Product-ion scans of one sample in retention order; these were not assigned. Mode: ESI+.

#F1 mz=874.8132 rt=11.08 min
15-100% | 575.502 / 577.517 / 589.516 / 601.518 / 603.531 / 617.548
0-15% | 247.246 / 254.288 / 263.234 / 265.253 / 268.303 / 339.281 / 591.531 / 591.556 / 600.507 / 602.515 / 856.823 / 857.725 / 857.767 / 872.019

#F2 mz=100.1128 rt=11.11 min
15-100% | 55.057 / 83.087 / 100.113
0-15% | 53.040 / 54.894 / 55.080 / 58.030 / 58.068 / 59.071 / 70.072

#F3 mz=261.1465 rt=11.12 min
15-100% | 98.976 / 99.977 / 140.004 / 141.004 / 158.995 / 159.033 / 160.006 / 160.031 / 201.063 / 201.104
0-15% | 82.999 / 88.112 / 101.951 / 141.037 / 159.992 / 160.018 / 201.024

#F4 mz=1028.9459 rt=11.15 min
15-100% | 1028.951
0-15% | 88.113 / 634.922 / 635.939 / 635.987 / 636.937 / 867.774 / 943.787 / 943.806 / 943.828 / 946.822 / 946.872 / 963.803 / 963.829 / 963.875 / 998.756 / 998.795

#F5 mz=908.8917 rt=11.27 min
15-100% | 551.501 / 579.530 / 607.562 / 635.594
0-15% | 239.235 / 523.467 / 663.622

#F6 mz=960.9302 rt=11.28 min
15-100% | 577.514 / 605.545 / 659.591 / 661.608 / 687.623
0-15% | 349.344 / 579.531 / 603.531 / 631.564 / 633.577 / 689.636 / 943.864 / 957.822

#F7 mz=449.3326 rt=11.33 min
15-100% | 59.062 / 449.335
0-15% | 88.116 / 102.132 / 105.008 / 284.895 / 350.343 / 350.956

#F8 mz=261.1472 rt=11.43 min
15-100% | 98.975 / 99.979 / 140.002 / 141.003 / 159.033 / 160.035 / 201.060 / 242.971
0-15% | 112.958 / 140.964 / 141.038 / 155.079 / 158.994 / 159.996 / 200.060 / 200.917 / 200.970 / 201.015 / 201.093 / 202.079 / 220.054 / 242.987

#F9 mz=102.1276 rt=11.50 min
15-100% | 60.048 / 60.084 / 102.129
0-15% | 57.071 / 58.068 / 59.899 / 72.081 / 74.098 / 84.083

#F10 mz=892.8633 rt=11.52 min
15-100% | 563.536 / 591.568 / 593.581 / 605.548 / 619.597 / 875.835 / 892.859
0-15% | 523.468 / 537.505 / 549.480 / 565.551 / 577.516 / 607.562 / 617.631 / 621.617 / 633.581 / 647.632 / 675.670 / 827.658 / 857.679 / 857.713

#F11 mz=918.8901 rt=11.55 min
15-100% | 619.601 / 621.615 / 645.616 / 901.852 / 918.880
0-15% | 537.525 / 561.523 / 563.531 / 565.552 / 575.498 / 577.514 / 589.549 / 591.573 / 593.582 / 603.540 / 605.545 / 617.578 / 617.601 / 631.557 / 647.632 / 659.598 / 673.646

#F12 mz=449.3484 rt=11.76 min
15-100% | 59.063
0-15% | 88.112 / 104.992 / 217.096 / 349.357 / 366.196 / 414.296

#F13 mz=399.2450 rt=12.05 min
15-100% | 256.962 / 299.160 / 338.967 / 381.314 / 399.249
0-15% | 88.113 / 101.096 / 102.128 / 111.047 / 173.095 / 175.112 / 180.978 / 199.072 / 234.901 / 276.938 / 279.068 / 312.145 / 312.194 / 339.155 / 363.297 / 380.909 / 382.234

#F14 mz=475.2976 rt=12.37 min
15-100% | 251.046 / 295.193 / 307.106 / 363.169 / 415.275 / 419.232 / 475.292
0-15% | 363.200 / 387.034 / 393.289 / 414.957 / 415.019 / 415.132

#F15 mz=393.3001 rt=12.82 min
15-100% | 149.022 / 150.026 / 151.028
0-15% | 57.072 / 71.087 / 72.090 / 113.132 / 114.135 / 121.028 / 122.031 / 123.032 / 167.033 / 168.036 / 169.038 / 263.159 / 272.937 / 280.161 / 281.163 / 310.146 / 315.926 / 333.015 / 376.261

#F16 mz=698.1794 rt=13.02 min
15-100% | 594.165 / 638.154 / 698.176
0-15% | 521.140 / 656.169

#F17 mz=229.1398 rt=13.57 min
15-100% | 64.979 / 127.086 / 127.956 / 128.953 / 169.965 / 170.965 / 187.111 / 187.144 / 187.991 / 211.133
0-15% | 55.056 / 83.088 / 85.040 / 88.113 / 129.055 / 141.094 / 147.002 / 168.981 / 169.085 / 169.124 / 170.089 / 188.006

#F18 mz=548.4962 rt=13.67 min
15-100% | 107.049 / 149.059 / 167.069 / 419.351 / 475.413 / 548.500
0-15% | 102.127 / 121.067 / 163.109 / 201.115 / 205.121 / 219.174 / 313.239 / 317.106 / 401.216 / 489.249 / 513.322 / 531.340 / 531.362 / 531.475

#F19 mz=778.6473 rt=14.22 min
15-100% | 221.048 / 473.328 / 743.620 / 778.657
0-15% | 116.143 / 193.016 / 235.034 / 237.043 / 461.290 / 489.326 / 491.350 / 713.575 / 725.612 / 731.580 / 741.270 / 760.639 / 761.626

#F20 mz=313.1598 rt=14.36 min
15-100% | 91.055 / 149.023 / 205.084 / 269.034
0-15% | 65.041 / 105.029 / 121.027 / 187.030 / 221.165 / 239.070 / 296.193

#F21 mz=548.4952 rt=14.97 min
15-100% | 107.049 / 149.059 / 167.069 / 419.350 / 475.413 / 548.499
0-15% | 88.112 / 102.128 / 163.109 / 204.976 / 205.122 / 219.174 / 273.168 / 313.236 / 317.101 / 401.220 / 489.248 / 531.349 / 531.475 / 531.514

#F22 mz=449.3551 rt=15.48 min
15-100% | 59.063

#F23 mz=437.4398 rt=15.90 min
15-100% | 88.113 / 149.022 / 256.963 / 350.342 / 377.196 / 392.290
0-15% | 102.129 / 150.028 / 210.179 / 316.981 / 317.018 / 377.077 / 377.117 / 377.239 / 377.258 / 385.306 / 402.338 / 420.316 / 420.347

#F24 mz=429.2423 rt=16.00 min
15-100% | 429.237
0-15% | 88.114 / 182.953 / 264.969 / 286.985 / 303.005 / 308.954 / 309.050 / 324.970 / 325.000 / 327.963 / 341.020 / 346.969 / 347.013 / 368.934 / 368.966 / 368.986 / 369.012 / 369.042 / 383.322 / 383.337 / 411.986

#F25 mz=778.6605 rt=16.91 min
15-100% | 221.047 / 473.328 / 743.619 / 778.654
0-15% | 164.983 / 193.014 / 209.010 / 237.040 / 461.273 / 461.295 / 491.354 / 701.566 / 713.579 / 725.602 / 731.582 / 760.642 / 760.664 / 761.628

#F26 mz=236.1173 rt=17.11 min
15-100% | 98.976 / 158.011 / 159.065
0-15% | 57.035 / 57.073 / 74.934 / 113.059 / 115.960 / 134.034 / 134.986 / 152.047 / 175.984 / 176.015 / 179.106 / 180.111 / 194.091 / 194.126 / 201.113 / 218.075 / 219.081 / 219.099 / 219.123

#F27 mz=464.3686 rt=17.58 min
15-100% | 74.098 / 343.013 / 431.084 / 447.118 / 464.372
0-15% | 73.047 / 88.112 / 102.125 / 147.065 / 149.021 / 149.063 / 207.026 / 208.031 / 223.061 / 326.985 / 341.014 / 342.015 / 382.301 / 429.094 / 431.111

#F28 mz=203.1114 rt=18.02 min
15-100% | 82.999 / 101.009 / 143.054 / 203.115
0-15% | 60.053 / 98.973 / 101.949 / 102.084 / 102.094 / 111.003 / 121.055 / 143.019 / 143.027 / 143.089 / 146.081 / 161.066 / 161.091 / 161.963 / 161.981 / 162.004 / 168.106 / 186.069

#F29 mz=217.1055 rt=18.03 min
15-100% | 98.976 / 114.917 / 157.017 / 217.103
0-15% | 54.988 / 71.954 / 97.014 / 111.042 / 112.921 / 115.051 / 115.963 / 128.060 / 129.063 / 155.067 / 156.928 / 157.053 / 157.091 / 158.945 / 159.032 / 173.080 / 174.944 / 200.093

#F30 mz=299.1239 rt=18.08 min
15-100% | 96.952 / 130.938 / 187.001 / 216.949 / 243.063 / 299.127
0-15% | 57.073 / 98.976 / 136.920 / 140.966 / 153.011 / 158.998 / 159.032 / 180.980 / 194.927 / 196.922 / 236.933 / 238.923 / 239.009 / 240.946 / 257.143 / 280.941

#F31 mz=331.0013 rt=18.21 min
15-100% | 91.056 / 98.984 / 176.987 / 252.993 / 314.146 / 331.003
0-15% | 80.974 / 92.061 / 149.021 / 150.022 / 174.992 / 186.895 / 205.093 / 206.083 / 212.908 / 228.939 / 253.006 / 254.986 / 270.926 / 270.976 / 270.998 / 271.059

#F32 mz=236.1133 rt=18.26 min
15-100% | 158.012 / 159.063 / 236.114
0-15% | 57.074 / 74.930 / 84.082 / 98.976 / 99.043 / 113.060 / 124.089 / 135.047 / 152.046 / 179.107 / 180.108 / 180.135 / 194.088 / 194.128 / 201.108 / 217.959 / 219.079 / 219.110 / 219.128

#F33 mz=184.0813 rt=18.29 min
15-100% | 82.998 / 101.009 / 124.023 / 143.055
0-15% | 71.954 / 83.014 / 84.077 / 101.109 / 101.951 / 111.004 / 125.110 / 142.025 / 142.063 / 142.970 / 143.016 / 166.040 / 167.103 / 184.079

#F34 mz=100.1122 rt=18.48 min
15-100% | 55.057 / 83.087 / 100.114
0-15% | 53.041 / 54.891 / 56.055 / 58.068 / 58.079

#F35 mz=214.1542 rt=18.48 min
15-100% | 85.041 / 113.034 / 127.086 / 155.078 / 197.082 / 197.125 / 197.145
0-15% | 77.053 / 102.094 / 113.091 / 172.148

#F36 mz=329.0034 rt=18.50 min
15-100% | 98.985 / 174.993 / 176.988 / 251.004 / 252.998 / 329.000
0-15% | 62.967 / 162.941 / 175.012 / 196.947 / 240.941 / 250.990 / 252.203

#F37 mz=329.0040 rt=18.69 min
15-100% | 98.985 / 174.991 / 176.990 / 251.003 / 252.997 / 329.004
0-15% | 80.975 / 101.016 / 102.129 / 175.013 / 225.024 / 268.926 / 284.948 / 287.296 / 308.958 / 312.187 / 312.303 / 312.328

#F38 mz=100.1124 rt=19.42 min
15-100% | 55.057 / 83.087 / 100.114
0-15% | 53.041 / 58.074 / 59.064

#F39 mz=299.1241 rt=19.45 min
15-100% | 96.950 / 130.938 / 187.000 / 216.948 / 243.065 / 299.128
0-15% | 57.070 / 112.924 / 113.094 / 127.089 / 134.998 / 152.914 / 153.017 / 154.931 / 155.077 / 172.977 / 180.977 / 194.915 / 194.927 / 236.940 / 240.128 / 243.086

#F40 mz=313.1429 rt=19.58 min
15-100% | 91.055 / 149.022 / 205.088 / 313.142
0-15% | 57.074 / 65.042 / 184.097 / 192.914 / 239.063 / 254.138 / 270.944

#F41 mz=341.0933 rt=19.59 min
15-100% | 341.092
0-15% | 152.061 / 158.905 / 165.066 / 167.085 / 172.937 / 174.975 / 194.929 / 214.952 / 218.965 / 220.941 / 228.086 / 228.113 / 236.929 / 265.060 / 278.842 / 280.929 / 281.037 / 296.869 / 296.925 / 296.955 / 296.969

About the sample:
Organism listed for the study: Homo sapiens
Study: Metabolomics Workbench ST000708 - GNPS - Metabolic effects of weight reduction of very low energy diet vs dietary counseling
